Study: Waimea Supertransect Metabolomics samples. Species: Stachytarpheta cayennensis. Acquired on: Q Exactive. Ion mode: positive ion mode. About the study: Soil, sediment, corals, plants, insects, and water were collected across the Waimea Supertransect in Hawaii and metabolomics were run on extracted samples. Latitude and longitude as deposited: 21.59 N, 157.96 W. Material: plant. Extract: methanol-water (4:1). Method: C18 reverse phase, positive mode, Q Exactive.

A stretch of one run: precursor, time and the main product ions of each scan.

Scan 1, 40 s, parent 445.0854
tall [> 25 %] | 98.9756 158.9962 170.9962 219.0172 265.0227 279.0382
medium [5–25 %] | 110.9753 144.9806 177.0068 189.0068 205.0015 231.0174 237.0279 249.0279

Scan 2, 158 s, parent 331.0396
tall [> 25 %] | 331.0398
medium [5–25 %] | 154.0002 198.9982
short [≤ 5 %] | 135.1170 290.8140

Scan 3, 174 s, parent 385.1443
tall [> 25 %] | 203.0526 205.0833 385.1453
medium [5–25 %] | 102.0921 161.0933 175.0994 176.1036 222.9911 241.0024 246.1211 302.9484 320.9581 335.1462 367.1734

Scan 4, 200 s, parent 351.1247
tall [> 25 %] | 199.1116 211.1117 229.1219
medium [5–25 %] | 89.0059 171.1168 191.0710 201.1278 231.0627
short [≤ 5 %] | 156.0936 184.0882 186.1039 192.0732 215.1073

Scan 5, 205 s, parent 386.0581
tall [> 25 %] | 205.0532 265.0744 283.0849 363.0423
medium [5–25 %] | 223.0639 247.0636 288.0904 345.0317

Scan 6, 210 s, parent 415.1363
tall [> 25 %] | 189.0543 383.1121 415.1364
medium [5–25 %] | 137.0597 175.0388 191.0334 191.0702 207.0646 213.0553 245.0800 273.1111 305.0803 313.1074 365.0990

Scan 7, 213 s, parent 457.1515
tall [> 25 %] | 199.0363 231.0626
medium [5–25 %] | 149.0595 177.0544 191.0702 202.0598 203.0674 213.0513 248.0640 395.1107 457.1497

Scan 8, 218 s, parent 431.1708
tall [> 25 %] | 234.0859 431.1677
medium [5–25 %] | 189.0530 191.0702 219.0629
short [≤ 5 %] | 159.0442 192.1746 207.0643 293.0806 303.0654 321.0757 385.1281

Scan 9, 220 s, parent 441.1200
tall [> 25 %] | 137.0597
medium [5–25 %] | 151.0753 157.0641 161.0594 175.0753 189.0908 253.0852 253.1222 285.1121 287.0587 313.1427 343.1538 411.1110 413.1199

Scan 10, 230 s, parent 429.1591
tall [> 25 %] | 159.0442 189.0540 191.0700 221.0804 234.0854
medium [5–25 %] | 175.0391 190.0621 207.0658 277.0851 305.0799 337.1069 347.0906 365.1019 397.0897

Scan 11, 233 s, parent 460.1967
tall [> 25 %] | 176.0466 305.0802 333.0752 351.0857 383.1120
medium [5–25 %] | 147.0442 148.0520 175.0388 189.0552 190.0621 277.0853 365.0988

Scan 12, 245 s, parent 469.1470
tall [> 25 %] | 197.0208 229.0469
medium [5–25 %] | 198.0287 199.0364 231.0626 373.0678 377.0992 405.0936 437.1203 469.1474
